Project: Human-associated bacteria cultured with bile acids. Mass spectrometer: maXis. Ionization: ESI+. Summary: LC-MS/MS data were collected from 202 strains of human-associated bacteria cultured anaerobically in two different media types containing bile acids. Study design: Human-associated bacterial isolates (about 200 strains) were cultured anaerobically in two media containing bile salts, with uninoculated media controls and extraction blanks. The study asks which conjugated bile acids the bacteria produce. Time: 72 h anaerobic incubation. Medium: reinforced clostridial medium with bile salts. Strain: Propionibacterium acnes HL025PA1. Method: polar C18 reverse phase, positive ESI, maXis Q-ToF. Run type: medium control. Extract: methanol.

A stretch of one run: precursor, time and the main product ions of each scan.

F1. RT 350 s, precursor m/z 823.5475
415.279/30%
431.249/33%
437.190/29%
437.262/77%
449.256/51%
450.254/15%
467.263/35%
627.393/21%
627.896/21%
823.541/100%

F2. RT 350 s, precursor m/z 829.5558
415.276/10%
416.283/7%
437.189/39%
437.259/100%
438.188/11%
438.263/27%
439.271/6%
757.524/5%
758.519/5%
829.565/10%

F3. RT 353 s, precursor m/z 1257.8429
437.264/2%
473.236/100%
474.238/17%
475.165/1%
475.235/38%
476.241/7%
829.566/4%
865.541/13%
866.523/2%
867.543/4%

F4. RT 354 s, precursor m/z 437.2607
95.070/23%
135.100/17%
162.121/12%
174.952/12%
197.120/15%
209.145/12%
229.183/12%
357.272/31%
435.225/15%
437.258/100%

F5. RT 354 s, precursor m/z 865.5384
80.927/25%
82.926/8%
357.268/16%
437.257/59%
438.274/19%
472.958/8%
473.236/100%
474.239/25%
475.235/42%
476.229/11%

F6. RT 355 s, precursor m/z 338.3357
81.050/51%
86.040/48%
93.051/57%
95.066/48%
97.083/79%
100.057/61%
111.063/57%
121.083/85%
135.099/46%
321.250/100%

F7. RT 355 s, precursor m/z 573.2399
388.656/13%
431.242/10%
431.745/9%
437.260/100%
438.264/22%
449.218/9%
449.259/20%
505.248/29%
525.226/13%
555.176/10%

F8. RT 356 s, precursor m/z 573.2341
343.962/10%
349.160/8%
415.259/8%
431.251/6%
437.262/100%
438.259/19%
439.269/7%
489.239/7%
505.246/8%
506.251/14%

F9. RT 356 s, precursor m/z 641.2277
127.031/6%
242.931/6%
366.871/6%
398.864/6%
437.259/100%
438.268/15%
505.246/17%
506.242/9%
573.243/10%
581.195/6%

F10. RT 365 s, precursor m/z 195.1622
97.973/9%
106.059/11%
107.031/100%
120.082/12%
135.027/91%
136.029/13%
139.097/17%
154.060/13%
162.060/9%
166.072/10%

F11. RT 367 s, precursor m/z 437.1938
161.115/8%
162.978/7%
201.990/7%
241.014/7%
266.913/8%
281.900/10%
305.119/7%
327.792/7%
395.245/7%
437.190/100%

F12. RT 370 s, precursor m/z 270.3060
98.956/8%
149.083/13%
186.211/43%
207.054/10%
210.041/10%
213.122/11%
226.165/14%
252.115/10%
254.242/12%
270.309/100%

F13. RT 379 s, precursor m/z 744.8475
200.938/100%
226.943/24%
336.919/34%
339.949/13%
367.127/11%
407.174/22%
433.277/15%
440.820/13%
553.112/12%
723.011/17%

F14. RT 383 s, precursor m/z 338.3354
81.048/37%
83.065/77%
95.068/53%
97.047/27%
97.082/100%
111.098/31%
114.074/46%
123.100/29%
149.116/54%
303.296/45%

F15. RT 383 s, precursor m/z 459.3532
174.941/8%
184.874/8%
285.125/7%
292.190/12%
391.213/8%
399.211/9%
413.426/6%
416.266/8%
457.310/6%
459.350/100%

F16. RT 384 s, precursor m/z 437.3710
93.053/56%
147.102/45%
158.974/57%
160.958/100%
176.958/49%
184.872/75%
188.916/46%
301.168/74%
385.301/46%
402.339/74%

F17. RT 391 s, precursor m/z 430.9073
90.957/100%
92.037/8%
121.016/10%
158.949/35%
174.962/9%
184.879/9%
226.939/18%
252.866/8%
363.157/9%
429.325/32%

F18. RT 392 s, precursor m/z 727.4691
90.958/15%
199.979/7%
200.935/7%
252.864/10%
320.851/15%
388.843/11%
456.842/13%
481.167/10%
650.886/10%
727.461/100%

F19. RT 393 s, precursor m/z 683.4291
90.957/19%
158.950/21%
171.792/11%
192.094/11%
200.937/13%
284.322/13%
324.216/11%
339.176/12%
366.796/10%
683.433/100%

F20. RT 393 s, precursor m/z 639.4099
90.957/4%
158.952/6%
200.945/12%
236.993/5%
237.157/7%
301.128/5%
326.900/4%
368.184/5%
573.234/6%
639.408/100%

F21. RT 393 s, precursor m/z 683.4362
203.984/8%
226.941/32%
238.922/7%
254.026/11%
345.234/14%
347.076/8%
347.215/8%
394.927/8%
477.171/7%
683.435/100%

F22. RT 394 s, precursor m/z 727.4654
90.955/16%
158.943/9%
226.942/25%
332.904/13%
354.821/9%
446.902/10%
496.490/11%
550.795/9%
725.671/11%
727.465/100%

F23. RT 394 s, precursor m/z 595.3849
184.875/18%
190.907/16%
208.935/10%
213.047/11%
226.944/15%
252.867/31%
373.204/14%
503.143/10%
592.410/17%
595.380/100%

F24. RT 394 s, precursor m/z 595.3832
200.938/13%
287.145/7%
311.282/8%
320.859/12%
345.870/8%
503.370/9%
559.400/12%
577.255/8%
592.416/8%
595.383/100%

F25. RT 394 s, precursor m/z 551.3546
128.938/10%
137.079/9%
169.124/9%
268.291/9%
286.812/10%
313.180/9%
345.229/14%
437.251/9%
452.288/8%
551.354/100%

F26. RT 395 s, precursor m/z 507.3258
90.956/8%
137.083/8%
143.058/7%
158.952/8%
174.937/8%
184.873/7%
227.865/8%
283.266/8%
292.141/9%
507.325/100%

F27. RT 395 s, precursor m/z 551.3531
153.124/11%
186.079/16%
196.968/11%
295.277/13%
297.054/13%
332.914/12%
345.225/13%
437.280/15%
515.348/12%
551.352/100%

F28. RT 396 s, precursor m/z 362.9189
90.957/100%
158.948/27%
182.881/5%
193.066/9%
225.047/6%
226.947/7%
283.089/6%
360.196/5%
361.144/6%

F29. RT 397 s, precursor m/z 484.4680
88.055/19%
90.958/17%
102.074/23%
228.221/50%
255.221/62%
256.254/30%
283.254/100%
285.297/19%
437.260/66%
484.465/99%

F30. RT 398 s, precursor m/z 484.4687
200.190/15%
228.220/100%
255.221/26%
256.253/29%
283.254/84%
284.260/25%
311.287/17%
437.258/15%
438.264/13%
484.470/56%

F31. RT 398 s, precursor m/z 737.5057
158.952/9%
174.984/8%
200.937/12%
262.008/7%
348.910/10%
437.187/10%
439.917/7%
445.231/8%
541.034/10%
737.500/100%

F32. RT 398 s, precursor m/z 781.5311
90.961/14%
200.937/12%
212.917/8%
226.928/6%
310.916/21%
349.081/6%
378.909/19%
388.843/7%
418.240/8%
781.537/100%

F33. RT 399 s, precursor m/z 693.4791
90.957/7%
158.950/8%
216.917/10%
217.015/4%
352.896/5%
411.009/4%
437.186/6%
627.101/4%
634.379/4%
693.477/100%

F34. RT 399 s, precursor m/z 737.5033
90.957/15%
158.947/11%
200.940/8%
226.937/13%
264.931/9%
295.852/9%
326.934/9%
535.126/7%
697.976/11%
737.502/100%

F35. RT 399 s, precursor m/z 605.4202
128.937/5%
158.951/5%
184.875/8%
200.941/95%
226.947/6%
262.912/4%
264.920/4%
336.917/6%
352.831/7%
605.424/100%

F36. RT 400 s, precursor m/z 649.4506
140.052/8%
140.955/10%
252.871/8%
310.828/8%
311.240/13%
375.203/9%
393.246/7%
545.105/7%
646.440/7%
649.451/100%

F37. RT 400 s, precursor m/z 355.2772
76.985/10%
95.062/9%
101.025/10%
131.032/14%
132.044/9%
188.136/12%
225.149/11%
287.207/16%
315.976/11%
355.276/100%

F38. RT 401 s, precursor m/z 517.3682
128.938/11%
158.952/6%
184.872/11%
200.946/8%
265.923/6%
315.181/8%
424.188/5%
514.266/7%
515.333/7%
517.368/100%

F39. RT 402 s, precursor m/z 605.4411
90.960/10%
128.939/12%
200.939/100%
213.990/7%
226.941/12%
304.845/7%
333.140/6%
336.917/18%
419.279/9%
484.318/6%

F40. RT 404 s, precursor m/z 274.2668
88.054/15%
122.076/12%
124.073/11%
176.130/14%
187.215/12%
254.242/15%
256.252/17%
257.256/13%
272.319/19%
274.264/100%

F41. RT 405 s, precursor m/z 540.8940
81.053/6%
158.947/10%
200.941/100%
252.859/6%
256.254/28%
260.119/6%
285.295/7%
311.285/7%
326.307/8%
336.922/12%

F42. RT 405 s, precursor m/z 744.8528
200.940/100%
201.948/7%
226.942/11%
233.098/7%
268.866/9%
336.924/57%
404.913/8%
426.845/7%
472.913/7%
474.914/7%

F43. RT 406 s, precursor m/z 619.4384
144.896/48%
171.012/17%
226.944/20%
235.172/19%
287.942/18%
455.977/31%
477.993/17%
558.021/17%
617.432/19%
619.440/100%

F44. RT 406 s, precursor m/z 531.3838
95.065/11%
158.944/14%
200.944/9%
226.943/21%
256.259/20%
317.175/11%
464.276/9%
488.998/9%
529.399/18%
531.382/100%

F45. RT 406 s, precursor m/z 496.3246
83.069/9%
90.958/70%
105.096/12%
158.950/100%
175.117/10%
202.896/12%
226.939/88%
360.337/12%
429.152/9%
461.442/10%

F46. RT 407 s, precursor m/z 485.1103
125.043/28%
153.079/43%
158.950/53%
179.128/29%
228.221/67%
256.256/37%
323.201/31%
437.268/56%
438.267/40%
485.106/100%

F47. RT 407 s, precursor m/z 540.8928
200.939/100%
226.864/9%
226.939/10%
256.252/22%
282.270/12%
283.259/8%
284.293/13%
309.268/15%
311.288/29%
407.233/11%

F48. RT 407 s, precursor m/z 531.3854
78.960/11%
90.955/9%
184.888/11%
196.158/11%
226.941/9%
283.252/13%
284.256/25%
300.859/11%
363.286/10%
531.387/100%

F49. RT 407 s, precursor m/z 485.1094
80.931/9%
90.958/16%
202.888/9%
228.221/12%
255.218/11%
283.257/13%
369.254/10%
437.262/44%
463.270/8%
485.108/100%

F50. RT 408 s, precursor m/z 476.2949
200.937/23%
201.949/9%
225.175/8%
343.214/12%
418.224/12%
420.232/12%
473.346/12%
474.273/18%
474.342/14%
476.293/100%

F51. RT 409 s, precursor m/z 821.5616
90.957/16%
226.940/15%
242.935/18%
342.888/15%
378.919/17%
388.841/18%
404.914/15%
446.898/18%
488.889/17%
821.558/100%

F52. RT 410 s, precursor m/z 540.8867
158.948/9%
200.940/100%
226.866/8%
256.253/23%
257.256/7%
283.255/19%
284.288/22%
285.299/9%
294.855/11%
311.285/27%

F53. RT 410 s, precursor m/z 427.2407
90.956/100%
158.949/84%
170.141/9%
217.147/8%
226.936/14%
289.182/10%
325.325/10%
336.184/8%
357.149/18%
427.236/9%

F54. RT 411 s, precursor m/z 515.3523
88.055/15%
128.938/14%
256.254/100%
257.258/24%
283.254/93%
284.259/24%
311.287/23%
512.502/85%
513.500/27%
515.352/24%

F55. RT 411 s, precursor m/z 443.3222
109.046/52%
128.936/100%
226.938/55%
245.825/77%
327.216/65%
367.365/55%
378.256/49%
423.355/58%
441.301/51%
441.358/52%

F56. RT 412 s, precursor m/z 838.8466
158.948/13%
200.939/11%
226.939/100%
227.942/11%
294.932/8%
362.923/26%
368.878/7%
430.907/15%
502.748/5%
614.528/5%

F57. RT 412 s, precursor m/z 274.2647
88.055/19%
100.055/6%
102.069/8%
106.069/13%
136.006/7%
138.040/7%
198.209/9%
212.227/6%
256.253/23%
274.265/100%

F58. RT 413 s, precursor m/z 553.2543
216.915/4%
235.083/3%
283.256/5%
311.287/4%
419.178/13%
438.271/4%
494.286/3%
550.630/20%
551.623/13%
553.256/100%

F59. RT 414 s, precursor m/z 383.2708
94.008/8%
137.083/11%
177.000/10%
184.881/17%
207.084/8%
235.124/8%
250.170/7%
251.170/7%
260.126/8%
383.272/100%

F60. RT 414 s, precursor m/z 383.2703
81.049/8%
152.090/11%
215.054/6%
221.984/8%
222.103/7%
244.080/8%
261.068/8%
311.258/6%
381.150/7%
383.271/100%

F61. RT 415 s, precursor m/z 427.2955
90.957/75%
156.972/5%
158.948/60%
173.103/5%
226.940/22%
281.161/8%
301.131/5%
357.136/13%
425.277/12%
427.298/100%

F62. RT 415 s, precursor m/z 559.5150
90.957/7%
200.942/13%
216.886/6%
216.909/13%
217.035/7%
226.940/14%
354.262/7%
357.142/7%
445.304/6%
559.514/100%

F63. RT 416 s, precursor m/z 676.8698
158.951/7%
174.008/5%
200.940/100%
226.941/11%
296.878/4%
336.919/20%
404.909/12%
426.826/5%
437.186/5%
633.382/4%

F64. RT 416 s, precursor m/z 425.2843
82.926/14%
90.961/15%
184.873/24%
208.126/14%
228.189/15%
288.142/29%
301.133/16%
315.115/22%
358.145/17%
425.287/100%

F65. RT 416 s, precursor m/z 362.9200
90.958/100%
158.950/82%
181.067/5%
186.077/6%
208.975/5%
226.941/16%
233.075/7%
300.886/5%
360.106/4%
361.273/7%

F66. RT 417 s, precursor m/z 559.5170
90.955/8%
128.935/8%
158.951/17%
216.914/7%
236.120/7%
283.238/6%
349.231/7%
354.934/6%
357.145/26%
559.516/100%

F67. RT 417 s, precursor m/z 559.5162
128.937/3%
158.945/3%
216.911/10%
218.909/6%
226.937/8%
333.199/3%
352.908/3%
357.145/5%
555.379/3%
559.517/100%

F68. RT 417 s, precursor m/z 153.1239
82.045/3%
93.026/4%
96.062/16%
105.026/2%
109.057/3%
111.070/5%
125.092/12%
135.014/3%
138.104/3%
153.123/100%

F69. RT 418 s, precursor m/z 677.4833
158.949/4%
200.939/100%
226.940/10%
336.918/26%
345.295/5%
404.912/6%
426.826/3%
675.416/11%
675.537/3%
677.486/31%

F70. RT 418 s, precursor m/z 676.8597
90.958/6%
200.940/100%
202.946/3%
226.952/6%
249.099/3%
268.939/3%
336.923/15%
385.902/3%
404.909/6%
447.343/3%

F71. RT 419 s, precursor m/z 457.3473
125.017/5%
136.995/6%
172.981/6%
177.074/7%
184.875/18%
186.883/6%
254.910/8%
257.255/8%
321.140/6%
457.347/100%

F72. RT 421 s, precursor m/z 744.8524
83.042/6%
158.949/7%
200.940/100%
202.942/5%
226.939/18%
268.935/5%
336.920/35%
404.907/11%
472.900/12%
676.435/5%

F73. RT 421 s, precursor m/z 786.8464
90.958/17%
158.943/14%
200.937/40%
226.941/25%
310.920/51%
378.911/100%
446.898/55%
514.888/64%
582.870/30%
650.855/17%

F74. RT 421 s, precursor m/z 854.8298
174.937/28%
200.941/61%
226.938/41%
242.934/27%
310.922/50%
378.912/100%
446.897/48%
514.889/52%
582.881/33%
851.569/28%

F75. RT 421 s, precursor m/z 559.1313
90.958/10%
128.936/5%
158.951/6%
216.911/6%
225.029/5%
226.941/6%
301.205/10%
311.289/6%
357.140/5%
559.130/100%

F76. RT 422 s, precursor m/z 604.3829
128.935/10%
158.951/7%
200.939/49%
226.939/6%
336.917/14%
359.039/7%
601.354/5%
601.477/5%
602.378/12%
604.381/100%
